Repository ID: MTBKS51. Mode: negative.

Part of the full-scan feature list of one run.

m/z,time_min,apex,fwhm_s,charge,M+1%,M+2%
729.868,0.71,6.2e1,2,-,-,-
780.782,0.71,5.8e1,4,-,-,-
516.885,0.72,9.3e2,4,1,48,52
500.909,0.72,6.5e2,4,-,-,-
502.909,0.72,4.7e2,4,1,47,34
386.932,0.72,4.2e2,4,-,-,-
630.865,0.72,4.0e2,4,1,61,81
501.911,0.72,3.8e2,4,-,-,-
290.932,0.72,2.5e2,5,-,-,-
387.935,0.72,1.9e2,4,-,-,-
746.843,0.72,1.8e2,3,1,67,-
130.967,0.72,1.6e2,4,-,-,-
614.888,0.72,1.4e2,3,-,-,-
419.888,0.72,1.2e2,4,-,-,-
860.822,0.72,1.1e2,4,-,-,-
989.777,0.72,9.2e1,3,-,-,-
991.772,0.72,9.1e1,2,1,79,-
572.845,0.72,6.3e1,3,-,-,-
1251.687,0.72,6.0e1,3,-,-,-
1218.728,0.72,5.9e1,3,1,67,-
619.859,0.72,5.8e1,3,-,-,-
1264.674,0.72,5.6e1,3,-,-,-
1023.726,0.72,5.5e1,3,-,-,-
728.858,0.72,5.3e1,3,-,-,-
731.870,0.72,4.8e1,4,-,-,-
636.841,0.72,4.7e1,3,-,-,-
402.907,0.73,8.7e2,4,1,38,38
532.862,0.73,6.7e2,4,1,38,37
273.956,0.73,5.7e2,5,-,-,-
776.796,0.73,3.0e2,4,1,54,62
662.819,0.73,2.7e2,3,1,43,41
890.779,0.73,2.2e2,4,-,-,-
892.777,0.73,1.9e2,4,1,50,39
744.841,0.73,1.8e2,4,-,-,-
876.800,0.73,1.8e2,3,1,71,-
874.800,0.73,1.8e2,3,-,-,-
875.802,0.73,1.6e2,3,-,-,-
633.859,0.73,1.6e2,3,-,-,-
906.750,0.73,1.5e2,3,-,-,-
520.883,0.73,1.4e2,3,-,-,-
616.891,0.73,1.4e2,3,1,61,-
1004.759,0.73,1.3e2,3,-,-,-
1020.727,0.73,1.2e2,3,1,65,-
634.849,0.73,1.2e2,4,-,-,-
988.786,0.73,1.0e2,4,-,-,-
1134.714,0.73,1.0e2,3,1,75,-
420.885,0.73,1.0e2,4,-,-,-
779.789,0.73,8.7e1,3,-,-,-
650.833,0.73,8.2e1,4,-,-,-
1008.742,0.73,7.8e1,3,1,61,54
389.934,0.73,7.2e1,4,-,-,-
536.860,0.73,7.1e1,4,-,-,-
1105.755,0.73,6.7e1,3,-,-,-
228.965,0.73,6.3e1,4,-,-,-
276.950,0.73,6.1e1,5,-,-,-
1366.663,0.73,6.0e1,3,-,-,-
1265.662,0.73,6.0e1,3,-,-,-
390.921,0.73,5.4e1,3,-,-,-
1150.695,0.73,5.4e1,3,1,87,99
442.887,0.73,4.4e1,3,-,-,-
174.951,0.74,6.3e2,6,-,-,-
646.842,0.74,4.5e2,4,1,51,54
114.985,0.74,3.8e2,6,-,-,-
760.821,0.74,3.3e2,4,1,63,72
1006.755,0.74,1.5e2,3,-,-,-
678.792,0.74,1.2e2,4,1,30,-
615.890,0.74,1.1e2,3,-,-,-
908.758,0.74,9.8e1,3,1,60,-
1118.730,0.74,8.5e1,3,1,102,-
793.774,0.74,7.5e1,4,-,-,-
922.731,0.74,7.4e1,4,-,-,-
1137.708,0.74,7.3e1,3,-,-,-
1234.720,0.74,7.2e1,3,-,-,-
1364.668,0.74,6.6e1,3,-,-,-
556.862,0.74,5.4e1,2,1,58,-
118.964,0.74,5.3e1,5,-,-,-
1037.710,0.74,4.8e1,3,-,-,-
1494.620,0.74,4.8e1,3,-,-,-
1479.627,0.74,4.6e1,2,1,82,-
418.885,0.74,5.6e2,5,-,-,-
548.841,0.74,2.9e2,4,1,28,22
272.950,0.75,1.5e3,5,-,-,-
288.928,0.75,1.2e3,5,1,24,-
274.953,0.75,5.7e2,5,1,21,-
304.908,0.75,4.6e2,5,-,-,-
146.958,0.75,1.1e2,6,-,-,-
116.984,0.75,8.0e1,5,-,-,-
115.988,0.76,9.3e1,5,-,-,-
158.972,0.77,1.1e3,6,-,-,-
159.977,0.77,2.5e2,6,-,-,-
160.974,0.77,2.3e2,6,-,-,-
145.929,0.77,6.4e1,3,-,-,-
242.934,0.78,1.0e3,2,1,19,-
326.895,0.78,8.4e2,2,-,-,-
410.856,0.78,6.7e2,2,-,-,-
448.825,0.78,7.5e1,3,-,-,-
548.754,0.79,6.1e2,3,-,-,-
632.715,0.79,4.8e2,3,-,-,-
716.674,0.79,4.3e2,3,-,-,-
800.636,0.79,4.3e2,4,-,-,-
884.596,0.79,2.9e2,3,-,-,-
1054.513,0.79,1.9e2,3,1,26,-
1052.518,0.79,1.6e2,3,-,-,-
364.866,0.79,8.9e1,3,-,-,-
806.589,0.79,8.8e2,2,-,-,-
808.592,0.79,6.5e2,2,-,-,-
464.796,0.79,6.3e2,3,-,-,-
890.552,0.79,6.2e2,2,-,-,-
638.673,0.79,5.6e2,2,-,-,-
724.631,0.79,3.7e2,2,-,-,-
550.753,0.79,2.9e2,3,-,-,-
382.837,0.79,2.7e2,3,-,-,-
634.711,0.79,2.5e2,3,-,-,-
1066.436,0.79,1.7e2,3,-,-,-
112.984,0.79,1.7e2,3,-,-,-
888.593,0.79,9.7e1,3,-,-,-
1400.299,0.79,9.1e1,2,-,-,-
720.665,0.79,8.6e1,3,-,-,-
1061.471,0.79,6.3e1,3,-,-,-
128.955,0.80,2.7e3,4,-,-,-
296.875,0.80,1.1e3,3,-,-,-
380.836,0.80,8.7e2,3,-,-,-
302.833,0.80,6.4e2,2,-,-,-
722.632,0.80,6.1e2,2,-,-,-
470.753,0.80,5.3e2,2,-,-,-
386.794,0.80,5.2e2,2,-,-,-
212.917,0.80,4.4e2,4,-,-,-
130.957,0.80,2.5e2,3,-,-,-
886.592,0.80,2.2e2,3,-,-,-
1146.433,0.80,1.4e2,2,-,-,-
129.962,0.80,7.4e1,2,-,-,-
1395.317,0.80,7.0e1,3,-,-,-
1184.426,0.80,6.7e1,3,-,-,-
297.882,0.80,6.5e1,2,-,-,-
1260.395,0.81,6.1e1,2,-,-,-
1214.439,0.81,5.6e1,2,-,-,-
104.032,0.83,7.2e2,2,-,-,-
131.043,0.83,6.1e2,2,-,-,-
173.101,0.83,1.9e2,2,-,-,-
108.901,0.84,4.4e2,2,-,-,-
127.048,0.84,3.0e2,2,-,-,-
333.055,0.84,1.6e2,4,-,-,-
162.935,0.85,2.1e3,2,-,-,-
242.051,0.85,4.5e2,2,-,-,-
245.040,0.85,2.0e2,4,-,-,-
164.938,0.85,1.8e2,2,-,-,-
146.964,0.85,1.5e2,2,-,-,-
195.046,0.85,1.1e2,3,-,-,-
364.838,0.85,3.1e2,2,-,-,-
336.813,0.85,1.0e2,2,-,-,-
107.992,0.87,5.7e1,6,-,-,-
102.053,0.87,4.9e1,3,-,-,-
602.996,0.89,1.3e2,4,1,21,16
165.036,0.89,7.6e1,5,-,-,-
135.027,0.90,5.5e1,4,-,-,-
602.991,0.91,1.3e2,10,-,-,-
316.735,0.92,1.4e2,3,-,-,-
126.905,0.92,6.2e1,4,-,-,-
738.922,0.92,4.6e1,3,-,-,-
232.883,0.93,1.2e2,9,-,-,-
267.067,0.93,1.1e2,4,-,-,-
425.071,0.93,1.0e2,2,-,-,-
920.087,0.94,1.7e2,4,-,-,-
649.171,0.94,1.0e2,3,1,31,-
261.068,0.94,9.6e1,5,-,-,-
1297.183,0.94,8.6e1,3,-,-,-
135.918,0.94,7.8e1,4,-,-,-
259.020,0.94,6.7e1,5,-,-,-
439.067,0.95,2.2e3,3,-,-,-
566.143,0.95,1.4e3,3,1,23,-
341.097,0.95,1.3e3,2,-,-,-
601.118,0.95,1.2e3,2,1,24,-
377.077,0.95,1.0e3,4,-,-,-
1161.248,0.95,6.6e2,2,1,42,29
175.020,0.95,6.2e2,4,-,-,-
683.210,0.95,5.2e2,2,-,-,-
819.133,0.95,4.7e2,3,-,-,-
337.072,0.95,4.5e2,3,-,-,-
242.074,0.95,4.4e2,2,-,-,-
379.076,0.95,3.9e2,3,-,-,-
503.153,0.95,3.7e2,3,-,-,-
209.062,0.95,3.6e2,2,-,-,-
539.130,0.95,3.1e2,3,-,-,-
422.019,0.95,3.1e2,2,-,-,-
940.192,0.95,2.8e2,3,-,-,-
1503.351,0.95,2.5e2,2,1,70,-
1323.297,0.95,2.4e2,2,-,-,-
584.183,0.95,2.3e2,2,-,-,-
342.106,0.95,2.1e2,3,-,-,-
179.052,0.95,2.0e2,3,-,-,-
189.001,0.95,2.0e2,2,-,-,-
531.108,0.95,1.6e2,2,-,-,-
1004.192,0.95,1.5e2,2,-,-,-
821.142,0.95,1.2e2,2,-,-,-
917.103,0.95,1.2e2,2,-,-,-
913.243,0.95,1.2e2,2,-,-,-
1325.300,0.95,1.1e2,2,-,-,-
194.928,0.95,5.4e1,3,-,-,-
982.179,0.95,5.2e1,3,-,-,-
442.071,0.95,5.2e1,3,-,-,-
